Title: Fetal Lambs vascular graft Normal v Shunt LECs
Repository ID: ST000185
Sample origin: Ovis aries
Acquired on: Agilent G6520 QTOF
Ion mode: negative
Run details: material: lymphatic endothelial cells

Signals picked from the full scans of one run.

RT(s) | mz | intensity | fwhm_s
467 | 938.334 | 2.1e3 | 83
468 | 390.708 | 1.8e3 | 10
468 | 1171.206 | 1.3e3 | 28
469 | 885.447 | 2.0e3 | 63
469 | 944.315 | 1.8e3 | 90
469 | 672.671 | 1.7e3 | 8
469 | 1086.882 | 1.4e3 | 55
470 | 998.285 | 4.0e3 | 128
470 | 788.592 | 2.1e3 | 65
470 | 390.827 | 1.5e3 | 63
471 | 883.443 | 2.9e3 | 23
471 | 254.900 | 2.5e3 | 100
471 | 1172.174 | 1.6e3 | 9
472 | 1024.265 | 2.8e3 | 31
472 | 1140.311 | 2.1e3 | 39
472 | 262.974 | 1.7e3 | 23
472 | 388.826 | 1.6e3 | 113
473 | 881.372 | 4.3e3 | 22
473 | 1134.348 | 1.3e3 | 81
474 | 997.296 | 2.9e3 | 68
474 | 821.406 | 2.3e3 | 20
474 | 260.979 | 2.2e3 | 78
474 | 1055.272 | 1.9e3 | 23
474 | 1119.205 | 1.9e3 | 5
475 | 1142.225 | 2.6e3 | 14
475 | 1176.167 | 2.0e3 | 95
476 | 675.512 | 2.4e3 | 20
476 | 788.446 | 1.7e3 | 16
477 | 908.353 | 3.2e3 | 73
477 | 276.946 | 1.4e3 | 17
477 | 1036.050 | 1.3e3 | 203
478 | 305.220 | 2.0e3 | 10
478 | 769.444 | 1.7e3 | 7
478 | 1177.158 | 1.6e3 | 25
478 | 967.817 | 1.5e3 | 67
478 | 1141.228 | 1.4e3 | 78
478 | 1199.200 | 1.4e3 | 72
478 | 887.351 | 1.3e3 | 18
478 | 1124.871 | 1.3e3 | 48
478 | 324.844 | 1.3e3 | 11
479 | 706.488 | 2.2e3 | 75
479 | 1054.286 | 1.5e3 | 25
480 | 997.298 | 2.7e3 | 33
480 | 217.083 | 2.5e3 | 104
480 | 733.541 | 1.4e3 | 10
481 | 320.933 | 1.9e3 | 86
481 | 240.972 | 1.6e3 | 11
482 | 1173.180 | 2.0e3 | 102
482 | 820.464 | 1.8e3 | 5
482 | 907.418 | 1.4e3 | 17
482 | 884.004 | 1.3e3 | 180
482 | 1086.894 | 1.3e3 | 29
483 | 1175.164 | 2.3e3 | 75
483 | 706.496 | 1.9e3 | 22
483 | 1112.249 | 1.8e3 | 11
484 | 1027.264 | 3.5e3 | 140
484 | 821.443 | 2.2e3 | 7
484 | 995.351 | 1.6e3 | 18
484 | 964.459 | 1.4e3 | 6
485 | 647.615 | 1.3e3 | 17
486 | 318.938 | 2.2e3 | 80
486 | 1092.202 | 2.0e3 | 117
486 | 996.322 | 2.0e3 | 12
486 | 733.549 | 1.6e3 | 9
486 | 390.719 | 1.5e3 | 9
486 | 1145.516 | 1.3e3 | 35
487 | 1083.269 | 2.0e3 | 61
487 | 1054.298 | 1.7e3 | 9
488 | 181.966 | 2.6e3 | 171
488 | 788.432 | 1.7e3 | 20
488 | 1171.215 | 1.6e3 | 27
488 | 1198.219 | 1.4e3 | 34
489 | 908.358 | 3.3e3 | 21
489 | 675.506 | 1.9e3 | 8
489 | 820.472 | 1.8e3 | 8
489 | 498.801 | 1.6e3 | 43
490 | 939.331 | 2.6e3 | 57
490 | 1113.246 | 2.3e3 | 53
490 | 732.539 | 2.0e3 | 5
490 | 732.624 | 1.8e3 | 87
490 | 962.467 | 1.5e3 | 93
491 | 194.878 | 1.5e3 | 120
491 | 357.838 | 1.3e3 | 35
493 | 886.354 | 2.1e3 | 97
494 | 821.447 | 2.1e3 | 4
494 | 1177.168 | 1.6e3 | 8
494 | 592.569 | 1.3e3 | 24
495 | 883.453 | 2.7e3 | 12
495 | 846.549 | 1.4e3 | 94
496 | 550.776 | 1.5e3 | 7
497 | 881.361 | 4.4e3 | 24
497 | 1174.164 | 2.0e3 | 40
497 | 1172.203 | 1.8e3 | 7
498 | 879.427 | 2.3e3 | 8
499 | 1084.243 | 3.5e3 | 23
499 | 539.138 | 2.3e3 | 39
499 | 282.252 | 2.1e3 | 103
499 | 675.515 | 2.0e3 | 6
499 | 1025.294 | 1.4e3 | 14
500 | 1142.199 | 3.0e3 | 8
500 | 1008.013 | 2.0e3 | 203
500 | 967.816 | 1.6e3 | 12
500 | 276.950 | 1.4e3 | 21
500 | 1126.197 | 1.3e3 | 58
500 | 183.963 | 1.3e3 | 29
501 | 984.994 | 2.4e3 | 191
501 | 1140.311 | 2.3e3 | 8
501 | 1054.284 | 1.7e3 | 17
501 | 1177.144 | 1.7e3 | 5
501 | 1005.983 | 1.6e3 | 88
502 | 205.020 | 3.1e3 | 7
502 | 214.836 | 1.7e3 | 71
502 | 848.388 | 1.6e3 | 16
502 | 848.548 | 1.4e3 | 4
503 | 732.630 | 1.9e3 | 8
503 | 788.447 | 1.7e3 | 18
503 | 1141.217 | 1.6e3 | 20
504 | 851.389 | 3.4e3 | 119
504 | 1056.248 | 3.1e3 | 112
504 | 909.354 | 2.8e3 | 35
504 | 173.105 | 1.5e3 | 27
504 | 1126.850 | 1.4e3 | 85
505 | 996.314 | 2.1e3 | 22
505 | 705.489 | 1.9e3 | 84
505 | 201.113 | 1.4e3 | 101
505 | 965.370 | 1.4e3 | 8
506 | 820.472 | 2.1e3 | 19
506 | 672.676 | 1.9e3 | 87
506 | 390.827 | 1.7e3 | 98
507 | 1178.150 | 1.4e3 | 15
507 | 212.956 | 1.3e3 | 51
508 | 966.819 | 1.5e3 | 20
509 | 1084.242 | 3.7e3 | 11
509 | 732.619 | 2.0e3 | 5
509 | 1033.248 | 1.3e3 | 31
511 | 966.318 | 4.1e3 | 45
511 | 880.370 | 3.6e3 | 119
511 | 390.715 | 1.7e3 | 7
511 | 788.453 | 1.6e3 | 6
511 | 217.086 | 1.5e3 | 9
511 | 1022.424 | 1.5e3 | 10
511 | 937.380 | 1.3e3 | 12
512 | 1114.215 | 2.8e3 | 105
512 | 210.960 | 1.7e3 | 10
512 | 1172.187 | 1.7e3 | 94
512 | 672.512 | 1.5e3 | 92
513 | 732.484 | 3.3e3 | 13
513 | 325.185 | 2.2e3 | 121
513 | 1025.292 | 1.6e3 | 8
514 | 850.392 | 4.5e3 | 125
514 | 311.169 | 2.0e3 | 38
514 | 848.391 | 1.8e3 | 9
515 | 848.544 | 1.8e3 | 10
515 | 276.948 | 1.5e3 | 63
515 | 278.945 | 1.3e3 | 57
516 | 968.815 | 1.5e3 | 96
516 | 965.375 | 1.5e3 | 9
517 | 907.428 | 1.7e3 | 26
518 | 1173.180 | 2.2e3 | 19
518 | 214.836 | 1.7e3 | 93
518 | 1087.543 | 1.4e3 | 77
519 | 1141.244 | 1.9e3 | 52
519 | 910.510 | 1.6e3 | 8
519 | 147.065 | 1.3e3 | 50
520 | 908.367 | 3.4e3 | 21
520 | 1176.173 | 1.9e3 | 32
520 | 788.445 | 1.8e3 | 8
521 | 820.483 | 2.5e3 | 10
521 | 262.976 | 2.2e3 | 39
521 | 878.433 | 1.6e3 | 19
522 | 822.412 | 4.0e3 | 121
522 | 1113.264 | 2.4e3 | 7
523 | 733.526 | 2.1e3 | 11
523 | 645.531 | 1.5e3 | 132
525 | 732.473 | 3.7e3 | 90
525 | 996.323 | 2.4e3 | 17
525 | 1120.193 | 1.8e3 | 25
525 | 828.395 | 1.7e3 | 130
525 | 256.897 | 1.6e3 | 55
525 | 672.512 | 1.4e3 | 13
527 | 940.321 | 3.3e3 | 129
527 | 1172.204 | 1.8e3 | 18
527 | 361.870 | 1.4e3 | 8
528 | 109.041 | 1.3e3 | 35
529 | 709.482 | 1.7e3 | 127
529 | 785.472 | 1.4e3 | 122
529 | 1106.219 | 1.3e3 | 57
530 | 1084.267 | 3.6e3 | 20
530 | 1115.214 | 3.4e3 | 108
530 | 1024.275 | 2.9e3 | 76
530 | 1170.225 | 1.7e3 | 59
530 | 969.000 | 1.5e3 | 69
531 | 610.727 | 3.5e3 | 59
531 | 589.571 | 1.9e3 | 12
531 | 1052.323 | 1.7e3 | 46
531 | 937.377 | 1.6e3 | 13
531 | 705.534 | 1.3e3 | 12
533 | 788.453 | 1.8e3 | 8
533 | 176.826 | 1.5e3 | 120
534 | 1138.342 | 4.4e3 | 59
534 | 1022.412 | 2.3e3 | 26
534 | 964.426 | 2.3e3 | 25
534 | 210.958 | 1.9e3 | 52
535 | 135.030 | 4.4e3 | 48
535 | 492.814 | 3.5e3 | 44
535 | 378.892 | 3.2e3 | 50
535 | 821.444 | 2.7e3 | 37
535 | 380.814 | 2.0e3 | 53
535 | 1018.434 | 1.7e3 | 55
535 | 131.081 | 1.4e3 | 29
536 | 174.828 | 4.9e3 | 163
536 | 556.760 | 3.2e3 | 68
536 | 996.337 | 2.9e3 | 23
536 | 1113.257 | 2.9e3 | 33
536 | 900.520 | 2.8e3 | 59
536 | 784.595 | 2.3e3 | 57
536 | 703.572 | 1.9e3 | 60
536 | 608.729 | 1.8e3 | 44
536 | 937.393 | 1.7e3 | 20
536 | 993.372 | 1.6e3 | 58
536 | 1169.242 | 1.5e3 | 46
536 | 243.954 | 1.4e3 | 22
536 | 143.108 | 1.4e3 | 73
537 | 1083.292 | 3.3e3 | 32
537 | 880.389 | 3.0e3 | 20
537 | 1024.324 | 2.3e3 | 8
537 | 1053.316 | 2.2e3 | 58
537 | 674.667 | 2.0e3 | 71
537 | 1196.293 | 1.8e3 | 23
538 | 786.597 | 4.0e3 | 50
538 | 1084.286 | 3.9e3 | 8
538 | 822.431 | 3.3e3 | 10
538 | 1114.237 | 3.1e3 | 36
538 | 820.481 | 2.7e3 | 21
538 | 997.317 | 2.7e3 | 24
538 | 819.488 | 2.7e3 | 61
538 | 964.436 | 2.6e3 | 14
538 | 1053.330 | 2.3e3 | 8
538 | 1171.223 | 2.2e3 | 55
538 | 1198.237 | 2.1e3 | 58
539 | 1140.323 | 4.2e3 | 62
539 | 612.724 | 4.1e3 | 53
539 | 320.934 | 3.1e3 | 58
539 | 878.443 | 2.3e3 | 12
539 | 1020.431 | 2.3e3 | 57
539 | 731.558 | 2.1e3 | 53
539 | 994.363 | 2.1e3 | 65
539 | 1081.307 | 1.9e3 | 67
539 | 960.475 | 1.9e3 | 51
539 | 558.753 | 1.8e3 | 16
539 | 850.535 | 1.7e3 | 17
539 | 173.106 | 1.5e3 | 13
539 | 702.576 | 1.5e3 | 61
539 | 115.023 | 1.4e3 | 27
540 | 908.447 | 3.9e3 | 11
540 | 846.551 | 3.1e3 | 50
540 | 732.628 | 3.0e3 | 47
540 | 733.534 | 2.6e3 | 25
540 | 1111.282 | 2.4e3 | 43
540 | 938.353 | 2.0e3 | 49
540 | 380.888 | 1.8e3 | 50
540 | 1110.285 | 1.8e3 | 9
540 | 842.562 | 1.7e3 | 51
540 | 701.579 | 1.4e3 | 23
541 | 1080.380 | 3.8e3 | 60
541 | 318.938 | 3.7e3 | 44
541 | 186.041 | 3.0e3 | 13
541 | 962.471 | 2.8e3 | 45
541 | 998.307 | 2.8e3 | 4
541 | 1115.234 | 2.6e3 | 5
541 | 1055.287 | 2.6e3 | 52
541 | 907.425 | 2.4e3 | 45
541 | 818.492 | 2.2e3 | 32
541 | 965.383 | 2.0e3 | 24
541 | 704.567 | 1.9e3 | 14
541 | 1199.215 | 1.8e3 | 33
541 | 646.608 | 1.5e3 | 9
541 | 204.023 | 1.4e3 | 44
542 | 728.641 | 4.9e3 | 47
542 | 1136.348 | 4.4e3 | 53
542 | 260.979 | 3.7e3 | 66
542 | 668.685 | 3.3e3 | 51
542 | 614.719 | 3.1e3 | 47
542 | 995.353 | 2.5e3 | 49
543 | 730.632 | 4.7e3 | 43
543 | 438.848 | 4.4e3 | 51
543 | 1082.337 | 3.6e3 | 54
543 | 967.338 | 3.4e3 | 17
543 | 1112.273 | 2.7e3 | 21
543 | 498.803 | 2.7e3 | 26
543 | 848.502 | 2.5e3 | 14
543 | 820.474 | 2.5e3 | 13
543 | 1134.352 | 2.3e3 | 59
543 | 376.897 | 2.3e3 | 77
543 | 849.459 | 2.2e3 | 22
543 | 322.926 | 1.6e3 | 13
543 | 157.123 | 1.5e3 | 65
543 | 616.711 | 1.5e3 | 42
543 | 876.454 | 1.3e3 | 34
544 | 434.856 | 3.8e3 | 56
544 | 670.682 | 3.8e3 | 53
544 | 726.644 | 3.5e3 | 42
544 | 1078.389 | 3.3e3 | 56
544 | 790.583 | 3.0e3 | 30
544 | 909.390 | 2.9e3 | 9
544 | 550.772 | 2.8e3 | 42
544 | 1054.303 | 2.4e3 | 48
544 | 440.843 | 1.9e3 | 74
544 | 705.564 | 1.8e3 | 20
544 | 380.815 | 1.7e3 | 31
544 | 936.404 | 1.6e3 | 37
545 | 1142.265 | 3.5e3 | 23
545 | 966.456 | 2.6e3 | 32
545 | 262.975 | 2.3e3 | 14
545 | 1076.394 | 2.2e3 | 54
545 | 1199.207 | 1.9e3 | 25
545 | 320.859 | 1.8e3 | 78
545 | 724.650 | 1.3e3 | 34
546 | 844.558 | 2.8e3 | 40
546 | 1170.233 | 2.2e3 | 33
546 | 558.751 | 1.7e3 | 7
546 | 877.453 | 1.6e3 | 80
546 | 673.598 | 1.5e3 | 54
547 | 201.033 | 1.7e3 | 23
547 | 703.569 | 1.6e3 | 13
548 | 1024.280 | 2.7e3 | 11
548 | 732.536 | 2.5e3 | 7
549 | 322.856 | 2.3e3 | 96
549 | 705.488 | 2.2e3 | 71
549 | 1024.417 | 1.6e3 | 10
550 | 592.566 | 1.6e3 | 174
551 | 966.323 | 4.0e3 | 11
551 | 886.354 | 2.2e3 | 39
551 | 254.900 | 2.1e3 | 98
551 | 709.485 | 1.5e3 | 18
552 | 732.472 | 3.9e3 | 9
552 | 791.463 | 3.8e3 | 145
552 | 821.438 | 2.6e3 | 5
553 | 508.622 | 3.8e3 | 200
553 | 1085.230 | 3.5e3 | 6
553 | 1141.230 | 1.7e3 | 7
553 | 785.475 | 1.5e3 | 80
554 | 1112.252 | 1.5e3 | 4
555 | 822.414 | 4.3e3 | 11
555 | 324.847 | 1.8e3 | 19
556 | 848.390 | 2.1e3 | 62
556 | 1086.893 | 1.7e3 | 36
556 | 1125.519 | 1.6e3 | 39
556 | 382.806 | 1.4e3 | 94
556 | 1141.197 | 1.3e3 | 8
557 | 973.291 | 3.3e3 | 200
557 | 311.170 | 1.6e3 | 21
557 | 672.514 | 1.4e3 | 67
558 | 966.303 | 4.8e3 | 55
558 | 789.470 | 3.6e3 | 102
558 | 250.835 | 1.5e3 | 125
559 | 1054.263 | 1.7e3 | 6
559 | 626.537 | 1.6e3 | 198
559 | 1106.207 | 1.5e3 | 17
559 | 388.829 | 1.4e3 | 38
560 | 1174.150 | 2.7e3 | 56
560 | 1121.185 | 1.6e3 | 47
560 | 968.988 | 1.4e3 | 15
560 | 1112.216 | 1.4e3 | 7
561 | 740.457 | 4.9e3 | 200
561 | 767.441 | 4.5e3 | 200
561 | 732.470 | 4.1e3 | 50
561 | 827.397 | 3.0e3 | 203
561 | 915.333 | 2.6e3 | 198
561 | 788.440 | 1.9e3 | 48
561 | 964.325 | 1.7e3 | 11
561 | 970.819 | 1.4e3 | 29
561 | 1171.162 | 1.4e3 | 50
562 | 382.720 | 4.6e3 | 200
562 | 624.540 | 4.4e3 | 200
562 | 942.315 | 4.1e3 | 199
562 | 1056.236 | 4.1e3 | 56
562 | 1142.177 | 3.9e3 | 52
562 | 707.486 | 2.7e3 | 97
562 | 742.455 | 2.0e3 | 197
562 | 652.521 | 1.9e3 | 126
562 | 967.818 | 1.7e3 | 54
562 | 1126.848 | 1.6e3 | 48
562 | 1049.567 | 1.5e3 | 10
562 | 1084.887 | 1.4e3 | 27
563 | 1147.167 | 4.9e3 | 199
563 | 908.346 | 4.0e3 | 58
563 | 1089.209 | 3.9e3 | 200
563 | 1055.250 | 2.8e3 | 16
563 | 1003.270 | 2.2e3 | 147
563 | 450.664 | 2.0e3 | 172
563 | 1083.222 | 1.9e3 | 49
563 | 966.816 | 1.7e3 | 9
563 | 1127.516 | 1.6e3 | 41
563 | 887.354 | 1.4e3 | 96
563 | 1146.836 | 1.4e3 | 19
563 | 1048.239 | 1.3e3 | 24
564 | 822.403 | 4.9e3 | 51
564 | 647.530 | 4.8e3 | 200
564 | 885.356 | 3.4e3 | 200
